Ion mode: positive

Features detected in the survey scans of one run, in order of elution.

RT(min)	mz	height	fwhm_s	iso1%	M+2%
1.61	140.999	5.1e0	5	-	-
1.61	174.971	4.1e0	4	-	-
1.61	151.949	3.0e0	2	-	-
1.62	538.129	1.4e1	4	-	-
1.62	322.579	2.2e1	4	-	-
1.62	120.063	3.0e0	3	-	-
1.63	129.013	8.1e0	6	-	-
1.64	145.951	1.2e1	5	-	-
1.64	107.959	6.1e0	3	-	-
1.64	105.971	3.0e0	4	-	-
1.65	344.087	5.2e0	6	-	-
1.65	200.965	3.0e0	7	-	-
1.65	110.022	2.0e0	3	-	-
1.65	126.955	2.0e0	4	-	-
1.66	121.063	2.3e1	4	-	-
1.66	313.084	4.1e0	4	-	-
1.67	156.966	5.1e0	8	-	-
1.68	186.958	1.1e1	5	-	-
1.68	259.951	8.0e0	5	-	-
1.69	297.119	4.1e0	2	-	-
1.69	163.943	4.1e0	5	-	-
1.69	100.928	2.0e0	4	-	-
1.70	154.968	5.1e0	5	-	-
1.70	349.969	4.1e0	5	-	-
1.71	290.602	7.1e0	4	-	-
1.71	111.002	4.1e0	5	-	-
1.71	177.951	4.1e0	4	-	-
1.72	118.938	1.0e1	5	-	-
1.72	101.051	5.1e0	9	-	-
1.72	102.055	3.0e0	5	-	-
1.73	322.090	9.9e1	13	-	-
1.73	114.967	1.0e1	7	-	-
1.73	277.049	6.9e0	4	-	-
1.73	151.950	3.0e0	2	-	-
1.74	128.037	5.1e0	4	-	-
1.75	113.966	2.5e1	4	-	-
1.75	157.034	5.1e0	4	-	-
1.76	121.073	3.0e0	2	-	-
1.77	141.962	6.6e1	18	-	-
1.78	128.956	3.4e1	7	-	-
1.78	149.041	1.1e1	5	-	-
1.78	107.951	1.0e1	5	-	-
1.78	142.984	6.1e0	4	-	-
1.78	208.024	2.0e0	3	-	-
1.79	158.967	5.9e1	21	-	-
1.79	130.966	2.8e1	3	-	-
1.82	115.043	1.1e1	3	-	-
1.83	158.964	4.9e1	4	-	-
1.83	186.956	1.7e1	4	-	-
1.83	515.118	6.1e0	4	-	-
1.85	145.015	6.1e0	4	-	-
1.86	229.157	4.4e1	7	-	-
1.87	147.047	8.4e1	4	-	-
1.87	615.164	6.1e1	2	-	-
1.87	409.106	2.4e1	3	-	-
1.88	123.043	7.2e1	4	-	-
1.88	130.051	6.8e1	3	-	-
1.88	666.073	6.3e1	4	-	-
1.89	243.038	1.4e1	4	-	-
1.92	170.046	4.6e1	4	-	-
1.92	158.968	4.6e1	4	-	-
1.93	117.936	1.1e1	4	-	-
1.94	143.959	1.1e1	5	-	-
1.95	260.163	2.3e1	4	-	-
1.97	111.020	1.6e1	2	-	-
1.98	636.087	5.1e0	4	-	-
1.99	102.089	6.1e0	4	-	-
2.00	141.964	5.8e1	8	-	-
2.00	114.965	6.9e0	4	-	-
2.00	614.151	3.0e0	4	-	-
2.00	649.202	2.6e1	3	-	-
2.00	149.049	8.1e0	6	-	-
2.00	355.074	5.1e0	4	-	-
2.01	158.963	5.8e1	3	-	-
2.02	113.964	3.5e1	4	-	-
2.02	116.076	2.2e1	4	-	-
2.06	141.964	5.8e1	11	-	-
2.10	147.058	8.1e0	4	-	-
2.11	117.931	8.1e0	4	-	-
2.11	153.029	4.1e0	5	-	-
2.11	110.008	3.0e0	6	-	-
2.12	314.983	3.0e0	5	-	-
2.13	145.929	1.0e1	5	-	-
2.13	154.031	4.0e0	5	-	-
2.14	153.007	8.3e0	4	-	-
2.14	159.983	8.1e0	4	-	-
2.15	130.969	4.5e1	14	-	-
2.16	186.968	2.3e1	6	-	-
2.16	112.961	8.1e0	6	-	-
2.16	195.902	3.0e0	2	-	-
2.18	139.026	8.1e0	5	-	-
2.18	130.061	5.2e0	9	-	-
2.19	111.020	1.3e1	4	-	-
2.19	112.953	1.1e1	3	-	-
2.19	152.050	3.0e0	6	-	-
2.20	186.957	2.2e1	6	-	-
2.21	102.087	7.1e0	5	-	-
2.21	402.231	2.0e0	5	-	-
2.22	158.969	9.0e1	5	-	-
2.22	109.984	2.0e0	3	-	-
2.23	130.972	3.9e1	3	-	-
2.23	178.112	4.1e0	8	-	-
2.24	199.987	2.0e0	5	-	-
2.25	347.151	5.1e0	5	-	-
2.26	140.950	3.0e0	5	-	-
2.27	158.966	8.8e1	22	-	-
2.27	262.863	3.0e0	5	-	-
2.29	434.220	5.1e0	3	-	-
2.29	101.052	3.0e0	5	-	-
2.31	169.007	4.1e0	3	-	-
2.32	114.972	1.2e1	7	-	-
2.33	130.971	4.2e1	6	-	-
2.33	142.970	7.9e0	5	-	-
2.33	130.001	3.0e0	7	-	-
2.33	326.090	2.0e0	3	-	-
2.36	139.034	1.5e1	3	-	-
2.37	199.974	3.0e0	3	-	-
2.38	217.160	4.3e1	2	-	-
2.41	417.088	2.0e0	3	-	-
2.42	110.017	7.1e0	5	-	-
2.43	130.966	5.1e1	8	-	-
2.43	158.010	1.0e1	4	-	-
2.44	114.073	1.1e1	2	-	-
2.44	141.964	4.7e1	10	-	-
2.45	128.955	4.7e1	25	-	-
2.46	156.983	7.4e0	4	-	-
2.48	113.965	6.4e1	21	-	-
2.48	114.968	1.1e1	7	-	-
2.48	100.508	9.2e0	2	-	-
2.49	130.971	5.4e1	6	-	-
2.50	171.022	3.0e0	4	-	-
2.51	130.007	4.1e0	6	-	-
2.52	110.057	4.5e0	2	-	-
2.54	141.967	5.0e1	4	-	-
2.54	534.230	1.1e1	3	-	-
2.55	121.086	9.2e1	4	-	-
2.55	131.054	5.3e1	4	-	-
2.55	142.960	5.1e0	4	-	-
2.55	148.075	3.0e0	3	-	-
2.55	168.108	4.1e0	6	-	-
2.56	169.976	7.1e0	4	-	-
2.57	137.060	3.5e1	3	-	-
2.57	127.967	3.0e0	4	-	-
2.58	158.964	9.4e1	11	-	-
2.58	745.344	5.1e0	4	-	-
2.58	504.280	2.0e0	5	-	-
2.59	142.979	6.0e0	5	-	-
2.59	260.183	4.7e0	4	-	-
2.59	313.899	2.0e0	6	-	-
2.60	117.939	1.0e1	3	-	-
2.60	139.023	8.1e0	4	-	-
2.60	477.227	5.1e0	5	-	-
2.60	215.146	5.1e0	4	-	-
2.61	114.973	1.6e1	4	-	-
2.62	113.964	6.3e1	12	-	-
2.62	128.954	4.9e1	7	-	-
2.62	143.117	3.0e0	3	-	-
2.63	383.997	1.6e1	2	-	-
2.63	157.126	6.1e0	5	-	-
2.63	147.061	5.1e0	4	-	-
2.64	143.955	9.3e0	4	-	-
2.65	117.099	9.1e0	3	-	-
2.66	129.048	8.5e0	6	-	-
2.66	303.884	3.0e0	3	-	-
2.66	281.152	4.6e1	4	-	-
2.66	171.066	2.4e1	4	-	-
2.66	227.111	2.0e1	2	-	-
2.66	123.048	1.5e1	4	-	-
2.67	141.964	4.9e1	8	-	-
2.68	130.971	5.0e1	4	-	-
2.68	114.071	1.8e1	10	-	-
2.68	199.172	5.1e0	4	-	-
2.70	117.930	8.0e0	7	-	-
2.70	140.959	4.1e0	5	-	-
2.70	112.080	3.0e0	6	-	-
2.71	116.067	6.2e0	5	-	-
2.71	159.966	9.1e0	8	-	-
2.71	161.009	2.0e0	4	-	-
2.72	114.965	1.4e1	3	-	-
2.72	145.925	9.1e0	6	-	-
2.73	135.941	2.0e0	4	-	-
2.74	169.982	8.1e0	6	-	-
2.74	129.034	4.3e0	7	-	-
2.74	102.027	4.1e0	6	-	-
2.75	158.967	8.5e1	13	-	-
2.77	309.084	4.1e0	5	-	-
2.77	437.082	3.0e0	6	-	-
2.77	285.083	3.0e0	5	-	-
2.77	141.964	4.0e1	3	-	-
2.77	158.083	1.0e1	7	-	-
2.77	101.039	3.0e0	4	-	-
2.78	102.094	1.0e1	4	-	-
2.78	184.995	6.5e0	3	-	-
2.78	157.030	6.1e0	7	-	-
2.80	114.075	1.5e1	5	-	-
2.80	153.129	2.0e0	2	-	-
2.82	130.971	5.0e1	4	9	-
2.82	113.968	5.5e1	6	-	-
2.82	111.985	1.1e1	8	-	-
2.83	156.978	1.0e1	6	-	-
2.83	400.188	3.0e0	5	-	-
2.85	124.963	2.0e0	4	-	-
2.86	219.054	7.8e1	4	-	-
2.86	115.966	1.0e1	3	-	-
2.87	128.955	4.7e1	16	-	-
2.87	137.066	6.1e0	4	-	-
2.88	110.518	2.0e0	4	-	-
2.89	169.984	1.0e1	5	-	-
2.91	599.151	4.1e0	4	-	-
2.91	492.253	2.0e0	4	-	-
2.92	130.969	5.2e1	8	-	-
2.92	100.012	2.0e0	3	-	-
2.93	135.103	1.9e1	3	-	-
2.93	350.068	1.4e1	3	-	-
2.93	128.026	2.0e0	5	-	-
2.94	500.180	5.1e0	3	-	-
2.95	116.065	6.1e0	3	-	-
2.96	110.019	1.4e1	6	-	-
2.96	112.019	8.5e0	6	-	-
2.98	186.962	2.7e1	4	-	-
2.98	100.505	7.1e0	6	-	-
2.98	125.968	4.1e0	5	-	-
2.98	219.933	2.0e0	4	-	-
2.99	129.968	5.1e0	4	-	-
3.00	169.981	1.5e1	3	-	-
3.00	105.963	3.0e0	4	-	-
3.02	146.070	1.5e1	4	-	-
3.03	158.969	8.7e1	9	-	-
3.03	202.964	4.1e0	3	-	-
3.04	111.981	1.2e1	6	-	-
3.04	171.995	1.0e1	5	-	-
3.04	289.115	3.0e0	4	-	-
3.05	139.032	1.3e1	4	-	-
3.06	231.177	2.9e1	5	-	-
3.07	446.128	2.0e0	6	-	-
3.08	141.964	5.1e1	20	-	-
3.08	335.129	2.0e0	5	-	-
3.09	128.951	6.0e1	13	-	-
3.09	116.077	8.2e0	5	-	-
3.10	229.159	4.8e1	2	-	-
3.10	114.078	1.1e1	4	-	-
3.11	172.007	1.3e1	3	-	-
3.11	157.089	5.1e0	3	-	-
3.12	512.247	4.1e0	3	-	-
3.13	100.505	1.2e1	5	-	-
3.13	117.940	6.8e0	4	-	-
3.13	172.164	3.0e0	4	-	-
3.13	398.031	2.0e0	4	-	-
3.14	111.986	1.7e1	7	-	-
3.17	112.025	9.1e0	8	-	-
3.17	143.959	6.4e0	10	-	-
3.17	127.974	3.0e0	8	-	-
3.19	221.075	5.1e0	2	-	-
3.20	111.021	3.1e1	14	-	-
3.20	130.971	5.4e1	14	-	-
3.22	169.981	1.3e1	6	-	-
3.22	115.960	8.5e0	3	-	-
3.22	102.095	6.1e0	5	-	-
3.26	110.015	8.1e0	8	-	-
3.27	143.964	1.0e1	3	-	-
3.31	128.953	4.0e1	5	-	-
3.33	541.258	2.0e0	5	-	-
3.36	141.963	5.0e1	8	-	-
3.36	171.158	4.1e0	5	-	-
3.37	346.250	1.7e1	2	-	-
3.37	114.077	1.6e1	6	-	-
3.37	147.945	3.0e0	5	-	-
3.37	111.988	1.4e1	4	-	-
3.38	100.512	8.1e0	6	-	-
3.38	129.034	4.1e0	6	-	-
3.42	449.183	3.0e0	4	-	-
3.42	102.096	7.1e0	5	-	-
3.44	147.041	1.5e1	3	-	-
3.44	158.000	7.8e0	2	-	-
3.44	142.970	4.1e0	4	-	-
3.46	172.001	1.1e1	3	-	-
3.47	110.019	1.0e1	4	-	-
3.48	111.975	1.2e1	7	-	-
3.48	102.015	4.1e0	3	-	-
3.52	186.962	3.1e1	4	-	-
3.53	145.940	1.8e1	4	-	-
3.55	113.025	3.0e0	5	-	-
3.56	163.094	1.0e1	6	-	-
3.57	169.984	1.0e1	6	-	-
3.57	110.027	9.1e0	6	-	-
3.59	111.980	1.2e1	3	-	-
3.60	564.131	2.8e1	3	-	-
3.60	112.959	1.0e1	5	-	-
3.60	145.948	7.7e0	3	-	-
3.63	141.964	5.0e1	2	-	-
3.63	693.098	3.2e1	5	-	-
3.63	100.509	1.0e1	5	-	-
3.64	111.022	2.8e1	15	-	-
3.64	102.089	7.8e0	3	-	-
3.64	111.520	5.1e0	6	-	-
3.66	115.963	1.3e1	8	-	-
3.67	169.982	1.2e1	4	-	-
3.68	159.958	6.1e0	3	-	-
3.69	158.006	1.3e1	7	-	-
3.70	112.024	1.2e1	3	-	-
3.70	110.025	1.1e1	5	-	-
3.74	141.959	3.9e1	6	-	-
3.75	128.952	5.8e1	15	-	-
3.75	113.965	5.7e1	15	-	-
3.75	141.966	4.8e1	10	-	-
3.75	102.088	1.3e1	5	-	-
3.75	100.511	7.1e0	3	-	-
3.78	561.109	7.1e0	4	-	-
3.79	112.964	1.6e1	4	-	-
3.79	318.180	6.1e0	3	-	-
3.80	1214.234	8.6e1	4	-	-
3.81	724.044	2.0e1	4	-	-
3.81	407.173	1.1e1	5	-	-
3.82	101.041	4.1e0	3	-	-
3.84	128.956	5.5e1	29	-	-
3.85	114.974	1.1e1	5	-	-
3.86	409.172	2.3e1	3	-	-
3.86	145.953	7.9e0	4	-	-
3.88	548.145	5.2e1	2	-	-
3.91	169.976	8.1e0	4	-	-
3.92	1221.320	7.1e1	2	-	-
3.92	233.090	6.3e1	4	-	-
3.93	114.074	1.1e1	9	-	-
3.93	112.018	1.1e1	4	-	-
3.94	130.968	5.1e1	7	-	-
3.94	625.120	1.7e1	4	-	-
3.94	145.943	1.2e1	2	-	-
3.95	155.010	1.2e1	4	-	-
3.96	186.959	2.5e1	7	-	-
3.96	787.257	1.0e1	4	-	-
3.97	111.986	1.9e1	5	-	-
3.97	179.065	8.1e0	4	-	-
3.98	597.191	1.1e1	3	-	-
3.98	263.144	8.1e0	5	-	-
4.00	115.963	9.4e0	9	-	-
4.01	111.022	3.6e1	14	-	-
4.01	634.114	3.0e0	3	-	-
4.03	432.006	7.1e0	4	-	-
4.03	141.965	4.9e1	10	-	-
4.06	548.161	8.8e1	3	-	-
4.06	310.039	1.6e1	3	-	-
4.06	613.161	1.4e1	5	-	-
4.08	1069.139	8.2e1	2	-	-
4.08	727.225	5.8e1	5	-	-
4.09	729.034	8.5e0	3	-	-
4.10	611.161	9.7e1	6	41	-
4.10	110.023	1.3e1	5	-	-
4.12	596.183	6.1e0	3	-	-
4.13	171.992	1.0e1	4	-	-
4.16	566.508	1.8e1	5	-	-
4.16	112.027	1.1e1	2	-	-
4.17	147.045	5.1e0	3	-	-
4.19	128.954	5.1e1	5	-	-
4.19	171.158	5.1e0	4	-	-
4.20	149.957	5.5e0	4	-	-
4.21	156.970	8.6e0	4	-	-
4.24	102.088	7.1e0	4	-	-
4.25	111.023	4.1e1	7	-	-
4.26	738.118	1.2e1	3	-	-
4.27	114.968	1.0e1	4	-	-
4.28	633.123	2.6e1	4	-	-
4.29	126.961	6.1e0	5	-	-
4.30	141.964	3.6e1	3	-	-
4.30	113.967	5.9e1	32	-	-
4.32	158.965	9.8e1	12	-	-
4.33	157.046	5.1e0	5	-	-
4.33	788.262	5.1e0	5	-	-
4.35	111.019	3.8e1	12	-	-
4.35	115.965	1.5e1	3	-	-
4.35	126.973	6.1e0	3	-	-
4.35	113.968	5.3e1	3	-	-
4.36	741.201	1.7e1	2	-	-
4.39	760.797	2.0e1	3	-	-
4.39	159.988	6.1e0	4	-	-
4.39	1019.234	5.1e0	4	-	-
4.41	791.154	2.2e1	4	-	-
4.41	177.062	1.8e1	4	-	-
4.41	1302.274	9.6e1	2	-	-
4.41	648.171	5.4e1	3	-	-
4.41	464.127	5.2e1	4	-	-
4.41	684.088	9.1e0	5	-	-
4.41	100.511	8.1e0	2	-	-
4.42	790.519	1.4e1	4	-	-
4.45	115.966	1.3e1	4	-	-
4.47	591.199	1.0e1	3	-	-
4.48	110.018	1.6e1	5	-	-
4.49	130.970	6.0e1	35	-	-
4.52	716.146	2.7e1	4	-	-
4.52	111.983	1.8e1	5	-	-
4.52	199.996	5.1e0	4	-	-
4.53	186.958	3.6e1	5	-	-
4.53	668.109	2.0e1	4	-	-
4.54	128.956	5.9e1	27	-	-
4.54	415.131	1.8e1	4	-	-
4.56	102.028	6.9e0	5	-	-
4.57	302.217	1.9e1	4	-	-
4.58	111.021	4.8e1	22	-	-
4.58	155.007	1.4e1	2	-	-
4.58	127.968	3.0e0	2	-	-
4.59	115.979	7.1e0	5	-	-
